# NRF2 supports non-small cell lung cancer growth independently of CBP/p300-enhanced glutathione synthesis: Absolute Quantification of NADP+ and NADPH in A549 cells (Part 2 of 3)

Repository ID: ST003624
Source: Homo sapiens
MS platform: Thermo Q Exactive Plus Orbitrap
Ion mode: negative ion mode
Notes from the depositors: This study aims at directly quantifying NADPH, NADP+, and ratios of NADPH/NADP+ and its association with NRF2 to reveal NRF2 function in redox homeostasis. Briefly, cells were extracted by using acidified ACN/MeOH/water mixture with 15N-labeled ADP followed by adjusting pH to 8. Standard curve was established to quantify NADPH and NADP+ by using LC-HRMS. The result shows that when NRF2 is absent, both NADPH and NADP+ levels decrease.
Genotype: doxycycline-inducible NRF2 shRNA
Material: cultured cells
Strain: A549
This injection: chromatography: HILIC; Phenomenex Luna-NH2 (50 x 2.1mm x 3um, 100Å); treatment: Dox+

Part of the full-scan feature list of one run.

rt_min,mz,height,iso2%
1.03,178.985,7.6e4,-
1.03,186.104,1.5e6,-
1.03,174.095,3.8e5,-
1.03,220.945,3.6e5,-
1.03,174.002,2.8e5,-
1.03,183.993,2.8e5,-
1.03,256.996,2.2e5,-
1.03,60.020,8.6e4,-
1.03,270.935,8.5e4,-
1.03,158.073,8.0e4,-
1.03,162.961,7.8e4,-
1.04,221.002,1.9e5,-
1.04,250.992,1.0e5,-
1.04,236.919,1.0e5,-
1.04,141.040,9.0e4,-
1.04,244.963,6.6e4,-
1.04,153.067,8.8e4,-
1.04,293.024,7.6e4,-
1.04,64.007,6.9e4,-
1.04,234.922,6.7e4,-
1.04,352.938,6.6e4,-
1.05,92.928,1.1e6,-
1.05,210.039,3.4e5,-
1.05,198.104,2.3e5,-
1.05,382.968,1.8e5,-
1.05,141.035,1.5e5,-
1.05,235.018,1.1e5,-
1.05,157.054,1.1e5,-
1.05,263.123,8.9e4,-
1.05,288.990,8.7e4,-
1.05,265.996,8.5e4,-
1.05,242.166,7.7e4,-
1.05,290.986,7.6e4,-
1.05,240.049,7.6e4,-
1.05,234.960,7.0e4,-
1.06,99.007,1.4e6,-
1.06,118.970,1.1e6,-
1.06,130.051,6.8e5,-
1.06,129.017,4.7e5,-
1.06,170.073,4.0e5,-
1.06,211.020,3.2e5,-
1.06,113.023,2.3e5,-
1.06,356.965,2.0e5,-
1.06,150.018,1.4e5,-
1.06,236.976,1.2e5,-
1.06,335.034,1.1e5,-
1.06,275.013,1.0e5,-
1.06,336.945,9.7e4,-
1.06,411.020,8.8e4,-
1.06,196.900,8.5e4,-
1.06,276.145,8.3e4,-
1.06,226.013,8.2e4,-
1.06,232.021,6.6e4,-
1.06,187.002,7.9e5,-
1.06,253.031,5.7e5,-
1.06,71.014,2.8e5,-
1.06,329.017,2.1e5,-
1.06,254.942,1.9e5,-
1.06,68.996,1.5e5,-
1.06,320.971,1.1e5,-
1.06,354.973,9.5e4,-
1.06,254.885,8.2e4,-
1.06,121.944,7.9e4,-
1.06,372.939,7.8e4,-
1.06,298.128,7.6e4,-
1.06,282.976,7.5e4,-
1.06,180.927,7.5e4,-
1.06,320.914,7.0e4,-
1.06,358.962,6.4e4,-
1.07,247.014,1.1e6,-
1.07,284.991,8.2e5,-
1.07,201.038,7.3e5,-
1.07,262.120,4.6e5,-
1.07,280.979,2.2e5,-
1.07,238.911,1.9e5,-
1.07,269.005,1.7e5,-
1.07,222.937,1.2e5,-
1.07,184.088,9.1e4,-
1.07,240.965,7.7e4,-
1.07,214.950,6.9e4,-
1.07,142.975,1.8e6,-
1.07,119.947,2.2e5,-
1.07,156.965,2.2e5,-
1.07,238.969,2.1e5,-
1.07,296.952,1.3e5,-
1.07,200.973,1.3e5,-
1.07,186.993,1.2e5,-
1.07,292.966,8.8e4,-
1.07,214.145,8.6e4,-
1.07,290.151,8.4e4,-
1.07,184.977,7.8e4,-
1.07,240.908,7.7e4,-
1.07,268.902,7.5e4,-
1.07,158.962,7.4e4,-
1.07,256.940,6.2e4,-
1.08,146.966,2.8e5,-
1.08,103.040,2.0e5,-
1.08,226.994,7.8e4,-
1.08,96.970,7.7e4,-
1.08,298.950,6.4e4,-
1.08,157.012,1.1e6,-
1.08,280.011,7.8e4,-
1.08,292.892,7.1e4,-
1.08,360.977,7.1e4,-
1.08,213.013,6.8e4,-
1.09,198.976,3.6e5,-
1.09,287.985,1.2e5,-
1.09,228.986,1.1e5,-
1.09,71.014,4.4e5,-
1.09,276.959,1.4e5,-
1.09,72.993,9.0e4,-
1.10,173.086,7.3e5,-
1.10,172.081,4.8e5,-
1.10,148.980,4.2e5,-
1.10,274.962,3.9e5,-
1.10,125.098,3.3e5,-
1.10,222.970,3.0e5,-
1.10,187.107,2.1e5,-
1.10,172.986,1.6e5,-
1.10,74.962,1.5e5,-
1.10,239.015,1.4e5,-
1.10,145.077,1.0e5,-
1.10,83.963,8.3e4,-
1.10,258.931,8.2e4,-
1.10,285.994,6.6e4,-
1.10,352.978,6.3e4,-
1.10,146.983,1.4e6,-
1.10,110.899,1.1e6,-
1.10,221.013,5.2e5,-
1.10,132.947,4.1e5,-
1.10,300.965,1.8e5,-
1.10,266.963,1.2e5,-
1.10,252.915,1.1e5,-
1.10,217.014,1.0e5,-
1.10,214.867,1.0e5,-
1.10,256.934,9.3e4,-
1.10,282.937,8.3e4,-
1.10,244.072,8.3e4,-
1.10,312.901,7.6e4,-
1.10,216.864,7.3e4,-
1.11,194.956,7.2e5,-
1.11,232.925,6.5e5,-
1.11,71.014,4.0e5,-
1.11,286.912,2.9e5,-
1.11,150.948,2.7e5,-
1.11,162.957,2.4e5,-
1.11,250.918,1.8e5,-
1.11,288.909,1.5e5,-
1.11,235.954,1.2e5,-
1.11,233.925,1.1e5,-
1.11,290.936,1.1e5,-
1.11,164.954,1.0e5,-
1.11,224.967,1.0e5,-
1.11,187.991,9.0e4,-
1.11,304.973,8.0e4,-
1.11,332.921,7.9e4,-
1.11,250.861,7.7e4,-
1.11,204.942,7.6e4,-
1.11,142.976,2.0e6,8
1.11,160.977,2.8e5,-
1.11,260.946,2.1e5,-
1.11,184.960,1.1e5,-
1.11,152.946,7.5e4,-
1.11,61.021,6.9e4,-
1.11,310.873,6.8e4,-
1.12,96.922,1.9e6,-
1.12,102.957,1.2e6,-
1.12,89.028,4.9e5,-
1.12,172.081,4.6e5,-
1.12,232.998,2.2e5,-
1.12,206.981,1.4e5,-
1.12,234.887,1.0e5,-
1.12,193.962,9.7e4,-
1.12,132.901,8.8e4,-
1.12,99.926,8.0e4,-
1.12,308.876,6.8e4,-
1.12,292.846,6.8e4,-
1.12,112.986,1.8e6,-
1.12,134.895,1.5e6,-
1.12,80.917,5.1e5,-
1.12,136.892,4.8e5,-
1.12,78.919,4.7e5,-
1.12,293.051,4.3e5,-
1.12,194.989,2.1e5,-
1.12,114.025,2.1e5,-
1.12,167.837,1.5e5,-
1.12,169.834,1.4e5,-
1.12,132.921,1.3e5,-
1.12,232.890,8.8e4,-
1.12,255.822,8.2e4,-
1.12,182.930,6.8e4,-
1.13,148.008,2.2e5,-
1.13,128.960,1.6e5,-
1.13,169.062,1.5e5,-
1.13,135.895,1.5e5,-
1.13,190.055,1.4e5,-
1.13,104.036,1.2e5,-
1.13,262.944,8.8e4,-
1.13,178.051,8.6e4,-
1.13,171.832,8.4e4,-
